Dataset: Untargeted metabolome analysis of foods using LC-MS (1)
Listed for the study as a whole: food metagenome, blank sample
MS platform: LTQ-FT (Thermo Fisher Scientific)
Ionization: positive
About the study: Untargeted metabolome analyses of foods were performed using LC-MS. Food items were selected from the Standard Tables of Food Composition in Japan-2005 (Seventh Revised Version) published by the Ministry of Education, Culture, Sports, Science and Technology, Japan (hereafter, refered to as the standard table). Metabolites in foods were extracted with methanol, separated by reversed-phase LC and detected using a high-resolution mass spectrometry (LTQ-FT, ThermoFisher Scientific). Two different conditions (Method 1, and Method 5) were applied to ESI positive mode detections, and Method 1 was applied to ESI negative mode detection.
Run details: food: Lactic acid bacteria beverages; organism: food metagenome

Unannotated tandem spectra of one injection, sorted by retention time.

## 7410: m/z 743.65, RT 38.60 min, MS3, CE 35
strong (>30%): 621.1299 715.4449 729.2257 734.0239
medium (5-30%): 373.3164 377.4361 489.3047 508.3076 585.1772 586.5795 611.6368 612.9899 620.3708 628.8813 636.0198 637.1301 645.1485 661.7849 664.7183 676.5688 677.3966 678.2760 694.7228 699.7138 705.0073 714.4232 725.1129 735.0508

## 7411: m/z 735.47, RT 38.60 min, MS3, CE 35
strong (>30%): 523.4586 537.3785 622.3989 707.5739 717.5802
medium (5-30%): 408.3536 409.3761 426.3858 493.8646 505.3483 519.2809 521.3863 525.3724 539.3725 593.5589 594.5131 636.5115 638.3782 689.4445 691.0001 699.3000
weak (<5%): 327.1817 390.1662 460.4702 495.3194 508.2800 604.6329 618.3688

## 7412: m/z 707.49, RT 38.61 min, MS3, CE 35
strong (>30%): 593.4277 622.4642
medium (5-30%): 219.8914 265.3697 344.3141 364.2841 408.3730 409.1451 424.2672 480.5579 494.4493 505.4974 511.5206 521.2405 523.6669 591.7892 594.5009 618.5519 621.5612 636.4120 672.5137 689.7276 690.7206
weak (<5%): 234.3446 325.2759 495.5805 578.6205

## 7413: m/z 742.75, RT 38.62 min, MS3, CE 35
strong (>30%): 714.4694 733.7543
medium (5-30%): 525.5638 526.4970 580.0347 580.7551 612.6423 620.6387 627.0198 633.5193 635.7049 636.3961 661.2487 668.2905 673.9413 677.2129 678.1529 679.0477 684.7529 698.9916 704.8151 715.5151 719.5616 724.6694 725.4853 728.7080 734.6639
weak (<5%): 720.6646

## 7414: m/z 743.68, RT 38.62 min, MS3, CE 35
strong (>30%): 734.1965
medium (5-30%): 526.0964 580.7363 585.5185 607.3038 612.1566 612.9810 616.3343 620.0662 621.0207 622.2604 635.8028 636.4451 661.5269 668.5255 670.0992 674.5099 678.7959 694.5917 705.1968 714.4519 715.4810 716.4105 720.1245 725.1589 728.9109 729.6180 735.0806

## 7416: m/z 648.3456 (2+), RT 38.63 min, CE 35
strong (>30%): 1149.6173
medium (5-30%): 461.2332 566.4412 575.3248 722.4534 835.4575 954.5994 1050.5452 1131.5867
weak (<5%): 213.0622 342.1769 533.2637 561.4269 574.3738 593.4588 630.7520 639.3919 703.4057 897.5884 949.5346 1032.6746 1132.7067

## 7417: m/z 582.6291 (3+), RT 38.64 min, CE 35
strong (>30%): 742.7120
medium (5-30%): 263.1334 527.9318 678.2040 743.5458
weak (<5%): 264.2081 385.9061 488.7938 489.5596 567.4977 571.1212 679.0042 733.7297 770.4199 976.4554

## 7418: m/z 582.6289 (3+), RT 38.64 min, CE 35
strong (>30%): 742.6727
medium (5-30%): 263.1433 527.9316 678.1688
weak (<5%): 385.9611 489.2408 567.5569 733.7698 743.5369 770.4852 771.5654 976.5290

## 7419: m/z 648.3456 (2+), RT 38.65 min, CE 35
strong (>30%): 1149.5540 1150.5758
medium (5-30%): 461.3340 566.4998 574.2862 575.4005 639.6133 722.3613 835.4291 949.6350 954.5475 1050.4709 1131.5264 1132.6255
weak (<5%): 213.0333 342.2400 516.8108 630.7581 703.6094 723.3770 817.2776 836.4984 897.4942 898.6149 937.5202 950.6199 955.6104 1051.4280

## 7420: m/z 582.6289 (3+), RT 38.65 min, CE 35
strong (>30%): 742.6984
medium (5-30%): 263.1519 527.9402 678.2341 743.6180
weak (<5%): 264.1427 385.9048 489.1136 570.9868 679.0534 733.9693 770.5488 976.5849 977.7194

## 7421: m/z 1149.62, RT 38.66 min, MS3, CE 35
strong (>30%): 1131.6077 1132.6224
medium (5-30%): 1018.6826 1036.5740 1113.5051 1114.6307 1121.7040
weak (<5%): 437.4079 492.3971 551.4794 608.4056 623.4703 638.4424 639.4562 722.6020 790.8016 817.4471 820.3928 826.4729 832.4877 850.3810 901.4698 919.4697 963.5790 1002.1055 1017.6306 1050.6086 1074.4124

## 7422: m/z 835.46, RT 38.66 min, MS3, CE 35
strong (>30%): 605.3787 649.3939 704.3323 732.3895 817.3597
medium (5-30%): 439.2411 527.4352 536.3774 570.1370 577.1717 592.4194 621.6528 623.3800 631.5804 686.3273 691.1787 706.4929 722.3715 742.5882 760.3515 790.6957 799.5251 807.5493 818.0585
weak (<5%): 324.2061 398.0871 492.5183 736.6137

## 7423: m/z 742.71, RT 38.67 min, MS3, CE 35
strong (>30%): 611.9992 620.4363 678.2607 714.5022 715.5569 724.7535 728.7910 733.4010 734.1702
medium (5-30%): 482.0067 526.5068 585.4848 616.6963 627.0715 628.7820 630.4849 633.5098 635.6235 653.9365 660.9421 661.5521 668.1545 673.9161 677.1357 693.9741 695.0548 704.7260 719.9225

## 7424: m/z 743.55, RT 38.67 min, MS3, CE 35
strong (>30%): 621.0534 636.1797 678.7764 714.4470 729.2264 733.9413
medium (5-30%): 378.4386 491.2083 526.4687 527.4028 570.6912 571.4014 580.7408 585.4415 620.0053 622.5136 626.8415 655.3411 661.5944 674.4736 677.7307 699.4971 705.0229 705.7055 715.4518 716.4205 719.8640 734.6010

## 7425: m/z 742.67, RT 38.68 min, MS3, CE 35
strong (>30%): 620.5904 714.4607 715.4928 728.5287 733.4561 734.0923
medium (5-30%): 377.4948 490.5509 526.3110 546.5246 570.9901 579.9562 591.5350 611.6067 612.4401 626.6079 635.3394 645.0952 661.2031 668.2111 673.9058 677.0935 678.2916 694.2438 704.4508 719.7884 724.6661 729.2005

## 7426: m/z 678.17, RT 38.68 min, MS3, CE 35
strong (>30%): 547.8885 585.3609 664.0036 669.2842
medium (5-30%): 373.1947 433.9702 459.2576 498.4733 517.8836 531.0328 555.9914 565.4916 571.0856 580.4586 586.6539 589.0234 596.4178 614.5153 620.7893 630.7932 634.4127
weak (<5%): 442.1661 445.6838 496.8008 526.5551 560.3043 597.0476 601.4955

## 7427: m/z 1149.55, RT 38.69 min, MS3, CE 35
strong (>30%): 1131.5863 1132.5649
medium (5-30%): 902.3096 1113.6255 1114.5956
weak (<5%): 400.3647 551.5940 604.9198 608.6240 733.6497 751.4831 769.5259 808.4963 850.4379 901.4968 945.8403 963.5374 973.2567 1018.7280 1020.8164 1032.5441 1035.4692 1036.5880 1050.4696 1074.9004 1086.7291 1104.6365 1121.5846

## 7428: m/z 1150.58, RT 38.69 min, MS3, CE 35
strong (>30%): 1131.5300 1132.5525
medium (5-30%): 608.3052 751.6136 850.4330 889.6180 901.4932 919.3906 1019.2358 1036.6169 1105.6765 1113.5414 1114.5623 1121.5591 1133.6984
weak (<5%): 437.3895 808.5643 826.6810 916.5065 934.2823 944.8126 946.4636 1030.0266 1050.6151 1057.6108 1074.5856 1103.6270 1115.7280

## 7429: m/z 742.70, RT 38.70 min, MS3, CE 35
strong (>30%): 620.5875 678.1780 694.4453 714.4230 728.4476 733.6561 734.6048
medium (5-30%): 526.4963 555.0580 585.4827 596.8721 612.6779 630.5150 633.6290 635.5457 644.8062 660.8730 664.3212 665.4042 668.1773 669.1640 685.3929 704.6505 705.3443 715.5693 720.3910 725.1588 729.1982

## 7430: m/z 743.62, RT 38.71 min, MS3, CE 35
strong (>30%): 527.4656 712.4702 729.1227 734.0048 734.8029
medium (5-30%): 528.4899 564.2119 570.4572 571.3632 583.0295 585.4532 605.9738 612.8059 620.2836 621.1806 630.8057 631.4921 632.4553 635.7657 638.8405 644.9368 652.1031 661.0641 678.3823 709.1874 714.6594 715.4161 725.0820

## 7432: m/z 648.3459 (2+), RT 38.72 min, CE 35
strong (>30%): 1149.5701
medium (5-30%): 461.2478 566.3151 575.2932 722.4882 835.5209 954.6069 1131.5679
weak (<5%): 342.1911 399.1156 525.9270 533.4476 574.3495 630.9096 639.4675 897.6014 949.4658 1050.5989 1132.5510

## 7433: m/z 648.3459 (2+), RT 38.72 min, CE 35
strong (>30%): 1149.5759 1150.7134
medium (5-30%): 461.2369 566.2922 574.2639 575.3276 639.4001 722.3226 835.4462 949.4940 954.5999 1050.5090 1131.5200 1132.5237
weak (<5%): 315.0150 342.1597 533.3605 561.4013 566.9297 575.9677 630.8277 640.0417 723.4296 836.5241 897.5447 898.4971 955.5744 1051.5420

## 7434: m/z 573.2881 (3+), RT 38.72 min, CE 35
strong (>30%): 491.4283 500.4748 501.4062 513.5073 519.4717 561.4843 778.6769
medium (5-30%): 387.3397 468.7034 480.7826 486.8193 495.3226 507.4961 528.8603 534.7864 540.8522 545.7801 576.3205 585.4136 600.8114 609.7744 628.4590 657.4403 666.5943 745.4280 751.6647 760.5960 769.5209

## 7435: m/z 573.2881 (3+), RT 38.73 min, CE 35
strong (>30%): 491.4926 501.5234 513.5173 519.6003
medium (5-30%): 387.4589 500.4157 507.5812 529.2081 534.8008 540.8278 555.7795 561.2383 561.8698 585.4853 600.8202 610.0327 628.5974 657.4345 666.5213 689.0154 736.5123 745.4597 751.4821 760.8474 769.4235 770.0536 778.5261 779.1754

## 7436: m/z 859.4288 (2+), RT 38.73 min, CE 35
strong (>30%): 736.5682 751.4716
medium (5-30%): 697.5374 702.5425 760.4230 769.4551 778.5314 801.5575 810.5085 841.6506
weak (<5%): 644.9420 648.5885 687.5975 693.5735 696.8748 703.4300 729.5656 742.4029 743.0689 745.5579 752.1790 770.1140 792.4870 793.0967 811.5416 832.5911 847.2095 1218.3845

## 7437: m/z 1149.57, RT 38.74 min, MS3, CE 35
strong (>30%): 1131.6859 1132.6741
medium (5-30%): 623.0331 901.4983 919.6719 963.8160 1003.4934 1020.3318 1036.2682 1074.5786 1113.6776 1114.6348
weak (<5%): 437.2535 494.2184 520.4504 608.4136 751.4479 832.3839 833.7386 874.6095 975.5535 995.0288 1001.0586 1005.2927 1017.6702 1018.6387 1096.6663 1121.7080

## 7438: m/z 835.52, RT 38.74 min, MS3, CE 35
strong (>30%): 605.4029 704.4182 722.4890 732.4201 760.3945 807.2693 817.5418
medium (5-30%): 324.3354 437.5188 478.3876 511.3136 536.3181 578.2035 593.2829 631.7859 635.5441 637.2812 643.5537 649.5297 658.4909 686.0042 736.8871 738.7385 789.8577
weak (<5%): 340.3519 549.8922 577.4476 694.2640

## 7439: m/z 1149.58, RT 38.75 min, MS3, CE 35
strong (>30%): 1131.5930 1132.5134
medium (5-30%): 901.3529 963.6359 1020.6897 1074.6687 1113.7162 1114.7400 1121.6290
weak (<5%): 551.3737 591.4084 605.5090 608.4722 791.2104 810.4500 832.6384 850.4091 876.5474 934.8112 1001.7700 1003.8088 1017.7722 1018.5135 1019.5442 1029.5627 1036.6849 1087.5271 1088.6772

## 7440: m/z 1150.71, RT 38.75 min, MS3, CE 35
strong (>30%): 1132.5752
medium (5-30%): 446.5286 552.4172 809.7856 850.3651 902.3765 938.5712 1037.3838 1058.0015 1075.5959 1114.6558 1122.2849 1131.5940 1133.4553
weak (<5%): 455.1261 639.7193 692.0793 710.6697 736.6333 810.7113 875.0061 885.5414 976.4790 1004.8162 1018.9011 1021.6410 1105.6520 1115.6331

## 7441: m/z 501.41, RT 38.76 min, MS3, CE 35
strong (>30%): 468.8622
medium (5-30%): 229.2117 387.5283 452.9450 462.4630 481.1833 483.9462 490.0194 491.4991 493.2460
weak (<5%): 201.3935 271.2172 314.8271 337.4494 342.0749 355.1171 373.4172 379.9393 381.0970 388.3516 397.4229 424.2404 425.1779 437.6451 443.9928 446.5611 470.4228 478.0245

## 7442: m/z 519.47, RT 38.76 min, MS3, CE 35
strong (>30%): 443.9081 470.9567 480.5081 491.6921 500.3719 501.6743 507.5854
medium (5-30%): 229.1458 314.8423 342.2875 387.3930 388.5060 422.7360 429.2089 454.1360 464.3713 465.3355 469.2045 470.3182 475.0869 478.0098 479.3604 481.4885 495.2294 505.7150 509.8231
weak (<5%): 343.4665 495.9684

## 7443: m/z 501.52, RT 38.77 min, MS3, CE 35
strong (>30%): 468.8326
medium (5-30%): 387.3958 388.2989 452.9162 454.5306 462.9961 480.7526 493.2407
weak (<5%): 176.1016 183.5018 201.1371 201.8888 229.0841 272.1617 297.1721 305.7772 419.4455 435.4025 437.5768 443.7909 453.5314 469.9871 470.9680 482.7993 483.5094 484.5237 488.9730 491.8547

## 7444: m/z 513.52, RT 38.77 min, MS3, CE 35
strong (>30%): 387.4732 458.6605 480.7759 491.6828 495.6995 501.5054
medium (5-30%): 229.3951 274.9677 288.2039 338.1782 358.2027 443.4300 455.7196 459.5682 463.0931 469.0663 471.2759 481.5309 489.7889 494.5460 500.5058 502.7071
weak (<5%): 196.7725 289.3480 297.0515 477.7747 492.6196 496.3495

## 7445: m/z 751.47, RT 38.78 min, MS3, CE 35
strong (>30%): 702.5281
medium (5-30%): 693.5777 694.1850
weak (<5%): 488.6835 497.5142 532.0180 571.9278 580.9699 588.6188 628.4258 640.0213 645.0760 684.5165 685.1472 688.9566 720.6080 733.5176 742.5317

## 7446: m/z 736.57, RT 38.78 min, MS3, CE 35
strong (>30%): 687.5170
medium (5-30%): 679.0424
weak (<5%): 419.9230 459.0383 573.5938 591.0799 628.5714 631.2974 640.2027 644.0389 665.5922

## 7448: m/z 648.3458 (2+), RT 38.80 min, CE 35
strong (>30%): 1149.5426
medium (5-30%): 461.2177 566.3926 575.3185 835.4222 949.4253 954.5466 1050.4863 1131.5950
weak (<5%): 342.0999 399.3245 561.4091 574.3818 630.5239 639.4001 722.5605 879.5744 897.5214 936.3589 937.6024 1032.6538 1132.7214

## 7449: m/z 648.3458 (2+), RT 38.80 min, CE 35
strong (>30%): 1149.5424 1150.6598
medium (5-30%): 461.2406 566.5019 574.3239 575.4175 639.5756 722.4130 835.4684 836.5466 949.6306 954.4681 1050.5642 1131.5422 1132.6604
weak (<5%): 213.0849 443.1757 462.2383 525.8505 630.8067 723.4426 897.5872 937.5933 950.6965 955.6485 1051.5519 1066.6992

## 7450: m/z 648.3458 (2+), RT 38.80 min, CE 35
strong (>30%): 1149.6346 1150.5884
medium (5-30%): 461.2990 566.8370 575.3300 576.0950 639.7895 722.3681 835.4745 836.5338 954.5828 955.5743 1050.6165 1132.7136 1151.6733
weak (<5%): 342.2591 462.3104 533.9760 566.1987 567.4812 574.3117 631.4378 723.3870 898.5136 950.6790 1051.6211 1131.8972 1133.5801

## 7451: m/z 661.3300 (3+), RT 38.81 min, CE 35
strong (>30%): 821.7521
medium (5-30%): 341.3120 748.2492 822.5896 870.4929 1914.3674 1961.7371 1969.9778 1973.4850 1974.1403 1977.5802
weak (<5%): 244.1058 342.2148 485.3745 488.3989 580.6312 749.1201 812.9945 1790.0067 1844.7689 1916.8712 1928.9739 1937.0226 1941.9406 1951.0535 1963.3307 1980.7743 1983.6178

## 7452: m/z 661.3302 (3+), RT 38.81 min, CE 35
strong (>30%): 821.7184
medium (5-30%): 341.2510 748.1782 870.2744 1935.1355
weak (<5%): 244.2020 485.2599 485.9029 488.3132 580.4795 682.6748 807.7040 812.4501 1013.6479 1901.2405 1910.6488 1946.0808 1951.5188 1955.5729 1960.0372 1961.5100 1966.5741 1969.9366 1973.7375 1978.6838

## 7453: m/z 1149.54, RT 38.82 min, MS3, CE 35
strong (>30%): 1131.6162 1132.7107
medium (5-30%): 889.1016 901.4686 937.4373 1032.4403 1035.6519 1113.8983 1121.5039
weak (<5%): 437.3309 551.3069 605.2480 638.5394 640.1986 729.7668 733.8776 791.7319 802.3993 821.6912 907.6161 919.1318 1017.8103 1020.6650 1048.1959 1057.7291 1092.1404 1106.0538 1114.7280

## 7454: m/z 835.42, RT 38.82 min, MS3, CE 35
strong (>30%): 704.3279 706.3847 732.2807 760.6649 799.3475 807.5596 817.5082
medium (5-30%): 324.0338 392.1259 419.1488 492.2717 494.5842 648.7667 649.7077 676.5701 720.0099 722.6535 736.3177 789.7989
weak (<5%): 536.4432 605.0704

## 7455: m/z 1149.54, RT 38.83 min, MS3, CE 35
strong (>30%): 1018.1152 1131.5852 1132.6437
medium (5-30%): 437.2767 620.3333 623.1613 706.3535 737.7192 808.8363 850.3132 902.4348 919.5736 963.8230 999.2123 1001.4187 1029.4294 1057.5876 1074.5146 1114.5112
weak (<5%): 605.5072 608.5903 633.8776 736.4808 802.2363 888.6034 922.9868 937.9078 1036.5575

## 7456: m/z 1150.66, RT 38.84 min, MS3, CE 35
strong (>30%): 1131.6207 1132.5608 1133.5964
medium (5-30%): 381.4944 520.1932 591.5166 752.4245 817.5323 919.8951 963.4595 1018.5135 1020.3838 1074.6343 1113.9187 1114.7675 1121.5679
weak (<5%): 608.5592 609.4586 674.2352 729.0090 790.6976 802.5537 809.1108 835.7135 884.5425 1046.3982 1051.8979 1075.5010

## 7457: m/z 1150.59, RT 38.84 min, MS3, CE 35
strong (>30%): 1131.6111 1132.5656
medium (5-30%): 901.3622 919.3811 1001.1885 1018.4672 1019.5973 1020.7024 1113.6328 1114.7682 1133.6158
weak (<5%): 551.5927 605.4294 609.1698 791.2180 833.4799 836.5609 850.3075 902.4808 934.6534 946.4171 1014.9607 1036.4983 1058.0454 1074.5955 1086.7131 1115.5519 1121.5542

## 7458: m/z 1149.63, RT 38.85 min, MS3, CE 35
strong (>30%): 551.7832 575.4957 769.2530 856.6865 937.2797 1087.4890 1121.9088 1131.4375 1132.4614
medium (5-30%): 353.3898 399.5671 522.4497

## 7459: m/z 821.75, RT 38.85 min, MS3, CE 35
strong (>30%): 716.6895 799.0379 807.6334
medium (5-30%): 661.0289 684.6020 695.2112 696.1058 702.5070 707.7070 717.5699 742.3265 747.2637 753.4133 756.0473 756.7516 757.6719 763.1194 765.0939 766.1280 766.9149 772.9502 773.9112 790.8818 799.9579 803.7890 804.8425 812.7620 813.4526

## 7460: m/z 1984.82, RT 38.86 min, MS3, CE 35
strong (>30%): 1869.3552 1906.7822 1957.8672 1976.1714 1982.7490
medium (5-30%): 1814.8928 1832.5825 1848.8191 1890.0325 1892.6167 1901.3655 1912.3030 1917.6460 1922.0918 1925.9817 1933.9048 1936.8284 1947.9375 1949.7886 1956.3254 1957.1736 1962.5066 1972.5461 1973.4365 1974.6467 1975.4622 1978.2029 1980.4500

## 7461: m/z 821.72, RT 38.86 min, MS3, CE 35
strong (>30%): 716.7070 807.4302 812.7241
medium (5-30%): 652.5281 660.8166 673.6382 682.5555 695.4323 702.2587 707.2710 725.1954 736.6752 744.4380 747.1635 752.8893 756.1369 758.0231 765.0997 766.2229 773.3918 790.9205 799.1854 799.8627 804.0231 808.1840 813.5609
weak (<5%): 750.9526 764.3133

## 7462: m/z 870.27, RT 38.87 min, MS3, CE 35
strong (>30%): 526.8688 641.3373 682.9987 700.5455 743.9933 747.9654 756.5911 796.6021 805.4713 834.4728 840.2919 847.3024 848.2708 856.2490 861.3300
medium (5-30%): 462.0873 587.0585 591.6476 675.2453 698.4602 714.8201 770.7935 797.3000 821.6224 838.6658 839.5652 852.4606 856.8530

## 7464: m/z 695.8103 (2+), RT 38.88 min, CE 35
strong (>30%): 493.1518 569.3776 606.2245 656.4514 735.3578 785.4014 822.2487 898.4013 1258.6348
medium (5-30%): 465.0846 508.2733 615.5997 620.8006 629.8878 637.5949 724.4603 767.4857 804.1805 833.8164 1145.4187 1240.4237
weak (<5%): 395.3043 475.2484 524.1224 683.9651 686.9895 804.8301 880.5054
